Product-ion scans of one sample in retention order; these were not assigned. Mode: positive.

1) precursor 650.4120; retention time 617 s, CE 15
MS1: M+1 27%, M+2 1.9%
MZ        INTENSITY
109.0716  2.6
132.0002  1.2
153.9487  1.8
155.8596  1.1
178.9119  1.6
184.8858  3.7
190.1079  1.2
222.2328  1.3
226.2118  1.8
226.9492  1.7
262.9964  1.5
313.9554  1.2
322.1132  2.5
328.2010  1.7
381.0574  1.8
403.1960  1.1
409.8289  2.4
427.3358  1.3
433.3682  1.8
450.4878  1.8
462.1339  1.2
484.9619  1.2
492.1549  1.2
495.9188  1.3
498.9274  1.1
514.6924  1.3
518.0743  1.1
538.0947  2.6
543.2233  1.4
544.6068  1.2
551.9867  1.2
607.8138  1.6
608.1408  1.5
611.0200  1.2
612.6587  1.2
650.4111  100.0

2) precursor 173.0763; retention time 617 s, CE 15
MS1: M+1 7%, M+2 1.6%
MZ        INTENSITY
104.0974  30.0
118.0627  37.3
123.0763  62.7
130.0631  25.4
132.0651  44.1
133.0743  35.6
135.0923  47.5
142.8756  39.0
144.0771  100.0
145.0723  39.0
159.0902  30.5

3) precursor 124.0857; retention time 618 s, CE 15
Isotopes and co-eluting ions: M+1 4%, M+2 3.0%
MZ        INTENSITY
107.0597  30.6
124.0856  100.0

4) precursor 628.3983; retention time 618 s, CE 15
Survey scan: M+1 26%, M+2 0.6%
MZ        INTENSITY
106.9507  1.3
184.0079  1.3
188.1022  3.5
197.0755  1.7
209.0089  0.8
220.8230  0.9
224.0290  2.5
229.0205  2.7
231.0593  1.0
233.7743  0.8
283.2578  1.4
333.2760  1.1
342.6592  0.9
401.2592  1.1
426.5237  1.0
474.4469  1.1
476.1718  0.9
481.6867  1.2
483.4151  1.1
492.5247  1.1
529.0258  1.8
534.1609  0.9
552.1165  0.9
553.4883  1.8
553.9133  1.0
563.9505  1.6
581.9531  1.4
585.3754  3.0
590.9885  0.9
599.3847  1.8
600.7644  1.0
601.3897  2.5
605.7088  1.9
609.6752  1.0
616.7193  2.7
628.3980  100.0

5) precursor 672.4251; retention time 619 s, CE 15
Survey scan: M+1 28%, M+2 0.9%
MZ        INTENSITY
212.2382  53.9
248.7512  38.5
248.8694  43.6
284.8247  48.7
296.9022  51.3
316.8638  41.0
340.8329  41.0
344.1250  87.2
403.8765  71.8
471.2281  100.0
607.3876  35.9
607.6920  76.9
638.6852  48.7

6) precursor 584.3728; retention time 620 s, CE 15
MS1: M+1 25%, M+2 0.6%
MZ        INTENSITY
119.0229  1.6
161.9811  2.0
200.8468  1.3
233.0462  2.2
236.1521  1.6
265.9991  1.2
272.8528  5.1
276.6992  1.4
287.1599  1.4
292.9879  1.8
295.2108  1.4
308.7381  2.5
309.6758  1.6
356.0302  2.0
379.2609  1.2
395.1985  1.4
395.9325  1.2
424.4874  1.2
428.1403  1.3
431.4251  1.3
445.1696  1.3
469.8218  1.4
473.3717  1.4
477.4633  1.6
478.3298  1.2
484.9342  1.2
488.4849  1.2
495.9458  1.8
499.8987  1.6
515.0840  1.6
517.1146  1.5
517.7262  2.0
549.0459  1.5
549.3385  1.5
577.1710  1.4
584.3720  100.0

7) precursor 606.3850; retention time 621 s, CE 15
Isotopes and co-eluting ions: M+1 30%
MZ        INTENSITY
147.0631  26.5
182.8898  19.6
200.8609  19.6
205.9674  21.6
250.0478  23.5
250.0758  31.4
281.6894  21.6
284.8146  20.6
318.7022  22.5
327.3709  20.6
343.1244  19.6
343.2747  38.2
345.0947  30.4
355.0683  40.2
357.8904  20.6
364.0440  30.4
379.1471  29.4
386.4510  31.4
387.0255  26.5
400.9773  26.5
404.7434  29.4
429.7063  21.6
455.1391  27.4
466.3932  31.4
486.3893  23.5
494.9479  32.3
502.2095  37.3
515.0421  38.2
523.2092  20.6
526.9770  31.4
530.9763  34.3
531.5062  54.9
554.7368  22.5
564.4931  33.3
591.6048  21.6
606.3790  100.0

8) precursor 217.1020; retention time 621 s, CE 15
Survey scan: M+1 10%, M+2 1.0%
MZ        INTENSITY
106.0643  42.8
111.0469  26.8
135.1065  76.8
141.0499  26.8
147.0887  32.2
160.1090  28.6
162.9980  42.8
175.1236  26.8
191.1226  30.0
217.1021  100.0

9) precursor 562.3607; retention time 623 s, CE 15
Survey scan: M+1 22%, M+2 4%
MZ        INTENSITY
136.0915  16.0
144.9277  16.0
164.9173  23.5
281.2087  18.5
348.7738  16.0
359.9948  13.4
361.0969  14.3
370.2372  16.0
377.1917  16.8
499.3677  11.8
548.3408  20.2
552.6823  14.3
562.3599  100.0

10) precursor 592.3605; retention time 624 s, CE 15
MZ        INTENSITY
123.0772  95.8
165.0847  31.9
184.8901  100.0
186.8830  42.6
197.0183  38.3
222.9014  46.8
252.9627  44.7
253.8740  48.9
334.9068  59.6
458.0864  40.4

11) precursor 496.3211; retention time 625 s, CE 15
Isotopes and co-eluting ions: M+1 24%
MZ        INTENSITY
141.8131  5.3
174.8744  4.8
216.9800  4.8
248.7567  7.4
267.3199  7.2
270.1777  4.9
272.0597  12.6
292.7469  6.9
296.0298  4.8
304.0363  4.6
317.2803  4.6
326.7933  9.0
332.1968  5.9
347.2354  5.7
358.7418  5.1
362.7508  7.4
376.3178  4.9
376.7039  4.9
389.9909  6.2
396.7805  6.2
424.7258  5.9
425.0207  9.4
430.1139  4.9
431.9742  4.9
435.9260  5.4
441.1766  5.7
442.5284  7.6
450.7756  4.9
452.0033  4.9
453.6640  11.5
462.0561  8.0
477.9329  5.7
482.3300  5.1
487.0852  8.0
492.3130  6.6
496.3237  100.0

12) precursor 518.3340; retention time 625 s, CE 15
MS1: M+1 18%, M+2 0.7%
MZ        INTENSITY
114.9278  31.2
126.0667  60.4
138.8186  35.4
162.0093  60.4
185.2385  31.2
191.9507  50.0
196.9754  29.2
197.0781  64.6
222.9045  37.5
232.8596  37.5
258.8079  35.2
259.8866  33.3
281.0916  37.5
296.3466  77.1
298.0393  41.7
300.8866  43.8
303.1895  31.2
308.9107  31.2
315.2218  43.8
316.8936  33.3
338.8328  31.2
342.8124  52.1
363.3921  97.9
365.6798  31.2
392.4556  31.2
405.4868  100.0
409.2159  35.4
416.1552  33.3
426.0767  39.6
426.2896  31.2
442.2276  52.1
450.7367  31.2
458.1668  77.1
474.7704  33.3
476.3289  60.4
506.9005  50.0

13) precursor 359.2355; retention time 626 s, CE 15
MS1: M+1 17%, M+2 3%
MZ        INTENSITY
156.0386  6.0
158.9605  5.7
177.1503  10.6
184.8864  4.6
196.0608  9.2
200.0426  5.4
203.0598  8.3
223.7752  4.6
224.0248  8.9
227.1264  4.6
233.0049  4.9
233.0696  8.9
235.2117  7.2
240.9164  10.9
291.2660  10.0
311.9875  6.0
319.9924  4.0
359.2351  100.0

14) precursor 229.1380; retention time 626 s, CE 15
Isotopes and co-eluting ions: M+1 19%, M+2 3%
MZ        INTENSITY
147.0802  37.5
148.0855  75.0
150.0195  50.0
150.0656  41.5
174.0899  85.0
174.1237  52.5
211.7503  100.0
214.1383  82.5
229.1408  40.0

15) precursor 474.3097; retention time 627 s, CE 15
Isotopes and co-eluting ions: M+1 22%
MZ        INTENSITY
154.9659  18.2
158.0264  13.1
158.9647  16.1
172.9611  10.5
202.8598  11.2
209.9880  11.2
214.0071  19.6
251.2322  10.5
256.9135  14.0
274.9622  17.5
295.7591  16.1
298.1430  15.4
350.1187  11.9
350.2741  11.9
371.2370  27.4
373.1542  11.2
376.9958  10.5
386.7229  9.8
432.9321  13.3
444.4458  18.9
447.1340  13.3
474.3033  100.0
474.3152  28.4

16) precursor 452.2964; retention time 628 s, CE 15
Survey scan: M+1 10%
MZ        INTENSITY
119.0693  39.3
124.8452  27.1
147.0273  30.8
152.1666  30.8
153.9660  30.8
198.1166  25.2
200.7792  49.5
203.8357  29.0
230.7764  26.2
236.1729  29.0
246.1043  36.5
264.1867  25.2
270.1885  26.2
293.0208  24.3
301.2076  32.7
307.3301  40.2
317.7775  27.1
320.9764  46.7
321.2397  28.0
323.9760  46.7
332.6508  42.1
336.7736  45.8
359.3885  34.6
366.8602  24.3
375.8686  29.9
381.1281  36.5
395.9699  83.2
406.6953  26.2
407.9144  100.0
413.2630  69.1
419.2416  34.6
419.8326  33.6
420.1858  29.9
443.7777  29.9
448.4780  30.8
452.2960  66.4

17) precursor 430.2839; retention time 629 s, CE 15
MZ        INTENSITY
158.0302  34.9
158.9626  96.7
158.9671  35.9
159.0282  55.8
161.0197  39.5
184.8860  76.8
203.0644  32.6
209.1070  32.6
226.9459  72.1
228.8654  97.7
230.0644  39.5
239.0222  62.8
274.0624  32.6
279.8683  46.5
306.9758  37.2
311.2931  100.0
313.1542  48.8
323.1597  48.8
329.6558  44.2
335.9670  74.4
337.2219  53.5
353.1684  95.4
385.3438  65.1
388.1448  39.5
391.1475  67.4
403.2502  55.8
416.7486  72.1
419.3598  39.5

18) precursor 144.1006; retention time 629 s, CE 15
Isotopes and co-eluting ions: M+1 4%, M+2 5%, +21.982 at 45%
MZ        INTENSITY
103.9535  18.7
116.0579  22.6
131.0661  46.7
132.0801  22.7
144.0995  100.0

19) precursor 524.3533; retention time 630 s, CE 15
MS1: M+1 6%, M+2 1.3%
MZ        INTENSITY
135.8819  3.5
158.9675  4.4
172.1591  10.4
184.8887  5.2
188.0302  4.0
213.1155  6.8
250.8846  7.1
252.8666  3.5
320.8548  3.5
320.8637  4.7
330.0732  3.8
349.1971  3.8
379.0633  3.5
408.3145  4.5
411.2456  3.8
441.2948  4.9
450.3543  3.5
499.9829  4.9
503.8152  4.9
524.3521  100.0

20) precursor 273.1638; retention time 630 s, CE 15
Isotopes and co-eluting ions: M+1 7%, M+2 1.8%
MZ        INTENSITY
109.0974  13.1
146.0995  40.0
151.1194  14.1
164.1159  16.3
174.1119  17.0
176.1424  14.1
191.8816  31.9
213.1420  14.1
218.0793  12.6
218.1645  21.5
240.2655  29.6
255.1546  25.2
273.1629  100.0

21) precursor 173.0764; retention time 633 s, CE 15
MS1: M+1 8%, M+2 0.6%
MZ        INTENSITY
106.0621  30.5
110.0239  32.7
131.8312  34.5
135.0875  100.0
144.0735  32.2
144.0782  66.1
145.0613  37.7
145.0746  43.6
156.0654  34.5
156.9946  27.3
159.0970  32.2
161.0825  56.3

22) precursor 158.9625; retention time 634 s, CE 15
MZ        INTENSITY
130.0643  66.7
145.5659  100.0

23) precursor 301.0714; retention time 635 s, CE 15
MZ        INTENSITY
138.0886  53.3
162.0386  63.3
162.1007  46.7
179.1254  86.7
197.1109  50.0
228.0990  100.0
232.1999  80.0
261.0648  60.0

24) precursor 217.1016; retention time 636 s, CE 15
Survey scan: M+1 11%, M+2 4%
MZ        INTENSITY
109.0312  24.8
113.9834  31.9
115.0126  43.0
116.1510  27.8
117.0276  29.2
117.0508  27.8
119.0872  50.0
121.0749  73.6
122.0949  22.2
126.1551  42.9
126.9920  41.7
129.8355  58.3
132.1731  100.0
133.0222  65.3
133.0752  23.6
139.8595  20.8
149.0836  34.7
151.8756  20.8
152.9724  36.1
160.1138  30.6
161.1019  20.8
163.1849  19.4
173.1055  26.4
174.1944  33.3
174.2096  22.2
177.0449  51.4
177.1680  25.0
178.0476  25.0
184.2037  41.6
189.1290  19.4
199.2390  25.0
202.8356  48.6
211.9962  36.1
214.0628  23.6
217.1028  79.2

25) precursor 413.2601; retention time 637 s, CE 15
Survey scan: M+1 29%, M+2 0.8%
MZ        INTENSITY
184.8877  6.1
189.0150  29.5
290.7308  8.9
297.9583  9.3
300.8816  10.1
301.1281  5.9
301.1382  30.5
301.1466  11.3
301.2811  9.3
305.3445  11.3
309.0181  12.5
326.9271  6.5
354.6788  5.7
357.8557  6.1
359.9070  6.1
361.1807  11.7
369.0920  6.1
370.8921  6.9
378.9780  10.5
386.0314  12.9
398.9926  16.2
401.8977  6.5
413.2580  100.0
413.2662  40.6

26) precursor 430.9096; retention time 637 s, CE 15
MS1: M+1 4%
MZ        INTENSITY
158.9661  100.0
176.8926  58.5
182.8982  56.1
196.0731  65.9
196.8174  46.3
219.0557  41.5
248.7335  39.0
345.1256  36.6
393.2878  39.0

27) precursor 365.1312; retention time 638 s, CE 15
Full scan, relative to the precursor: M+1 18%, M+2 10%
MZ        INTENSITY
181.8596  25.0
184.8860  35.9
194.0858  32.8
310.1508  21.9
329.7752  32.8
348.2238  62.5
357.1858  28.1
365.1340  100.0

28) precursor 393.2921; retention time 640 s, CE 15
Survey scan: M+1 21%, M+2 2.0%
MZ        INTENSITY
128.0128  7.5
141.0410  10.3
163.1862  7.5
181.8519  11.8
184.9931  13.8
191.1406  7.2
193.1431  8.0
194.0524  9.2
197.0156  7.8
197.2469  7.7
222.2321  9.8
222.2536  15.2
222.9058  10.9
223.2456  7.5
241.1655  8.6
244.9599  12.4
265.8592  10.1
269.1441  7.2
287.7223  7.5
288.1702  6.9
288.8984  7.2
306.7111  8.6
308.1820  9.8
312.1882  19.0
313.9349  9.2
321.3744  22.7
321.7507  9.8
323.6694  16.1
359.8898  21.0
364.4445  17.0
374.1861  12.4
382.8262  7.5
388.1901  16.4
388.4414  15.5
388.9111  13.5
393.2905  100.0

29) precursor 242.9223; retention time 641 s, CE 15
MZ        INTENSITY
105.0676  100.0
124.0873  65.5
127.9980  51.7
132.0692  51.7
133.0742  54.8
148.0724  62.1
154.0634  86.2
160.0938  75.7
164.0620  72.4
171.0455  65.5
198.1291  75.9
212.1729  93.1

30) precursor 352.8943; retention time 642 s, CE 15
MZ        INTENSITY
148.0843  51.3
149.0896  48.7
182.0268  100.0
216.0537  71.8
240.1081  48.7
296.2889  38.5
306.1666  66.7
319.8261  59.0

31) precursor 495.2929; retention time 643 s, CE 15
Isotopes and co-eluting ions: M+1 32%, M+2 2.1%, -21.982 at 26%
MZ        INTENSITY
158.9648  21.4
174.9341  35.7
226.9477  100.0
250.0150  25.7
282.0305  31.4
294.8867  25.7
319.2015  28.6
373.3791  42.8
384.8459  21.4

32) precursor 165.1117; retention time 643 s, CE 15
MZ        INTENSITY
108.0523  45.5
124.0816  60.6
136.0991  93.9
149.0822  87.9
150.0220  100.0

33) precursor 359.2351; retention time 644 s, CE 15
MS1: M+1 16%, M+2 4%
MZ        INTENSITY
105.0464  4.9
107.8843  5.8
112.9105  8.0
152.1784  6.1
152.9256  21.9
156.8057  6.8
168.9161  10.9
182.9836  5.1
190.1244  7.3
191.8795  6.1
201.1246  10.4
218.9545  5.6
235.1055  4.9
246.0770  5.3
247.1814  8.5
249.1164  5.3
253.0272  16.5
254.9433  5.6
256.7619  9.7
275.3336  5.8
277.1299  5.1
280.0294  4.9
308.3456  5.3
315.8732  7.3
319.8890  4.9
324.9849  5.3
329.7979  6.6
336.2206  12.4
338.7381  9.9
341.9878  7.3
342.6978  8.3
346.3382  14.8
349.0933  9.5
350.6841  6.6
352.4233  5.3
359.2345  100.0

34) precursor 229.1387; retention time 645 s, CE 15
MZ        INTENSITY
118.0637  29.4
137.0926  51.0
148.1761  49.0
152.9121  37.3
159.1026  43.1
167.0747  39.2
181.1159  56.9
187.1163  54.9
196.0792  56.9
196.1260  47.1
212.2328  66.7
229.1412  100.0

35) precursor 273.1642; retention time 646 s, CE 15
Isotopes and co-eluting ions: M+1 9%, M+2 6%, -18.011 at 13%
MZ        INTENSITY
119.0723  9.7
133.0708  8.3
178.0713  11.7
188.0831  8.7
257.1359  12.1
273.1645  100.0

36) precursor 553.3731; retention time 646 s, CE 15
MZ        INTENSITY
166.9166  6.0
199.0880  6.4
201.9806  13.7
211.9899  9.5
216.9287  6.4
223.8799  12.9
283.2577  11.6
311.2913  6.9
369.1907  14.2
418.4979  8.2
427.3419  12.0
429.1626  10.3
446.4941  6.4
447.8019  10.7
475.2569  8.2
531.8489  6.4
542.0287  11.2
553.3655  77.5
553.3790  100.0

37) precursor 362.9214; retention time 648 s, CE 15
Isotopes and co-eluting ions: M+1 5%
MZ        INTENSITY
131.9020  38.7
136.0832  31.2
136.9434  32.5
137.8957  37.7
140.0110  42.8
142.1699  37.7
181.0538  48.0
195.0280  54.5
208.9184  33.8
211.8898  35.1
213.1922  44.2
230.1528  49.3
241.2244  37.7
241.2589  44.2
272.1862  39.0
275.7596  32.5
280.2744  57.1
286.8222  37.7
289.2451  46.8
289.9630  39.0
302.9724  46.8
317.7315  40.3
319.1311  33.8
321.2821  39.0
323.6958  41.6
324.6521  39.0
328.9942  53.2
330.3202  77.9
333.1818  55.9
334.9506  61.0
335.9544  42.8
346.2412  100.0
348.4196  36.4
348.8969  32.5
352.2399  36.4
353.1526  44.2

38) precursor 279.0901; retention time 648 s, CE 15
MZ        INTENSITY
122.9957  10.0
128.0592  23.5
134.0938  32.9
140.0518  8.8
146.0924  30.0
149.0213  9.4
159.0543  9.4
183.0369  12.9
197.2000  22.9
199.8697  12.9
201.0440  100.0
202.0479  8.8
211.1436  21.8
223.8147  14.1
223.9531  11.2
247.0107  8.2
258.7593  8.8
259.9737  11.2
263.1333  11.2
274.1694  12.9
279.0902  33.9

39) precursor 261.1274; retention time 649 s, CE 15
MZ        INTENSITY
115.0541  37.5
135.0786  40.9
144.0465  41.7
152.0481  66.7
153.0474  56.2
183.0748  41.7
184.2186  37.5
204.1101  77.1
235.1154  39.6
244.2048  100.0
246.2173  31.2
261.1245  100.0

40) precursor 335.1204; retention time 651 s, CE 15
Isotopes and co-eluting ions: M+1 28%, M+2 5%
MZ        INTENSITY
129.0711  46.9
149.0690  75.0
177.1633  71.9
186.0940  43.8
256.2657  62.2
303.3051  100.0

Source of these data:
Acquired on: Waters SYNAPT G2-S
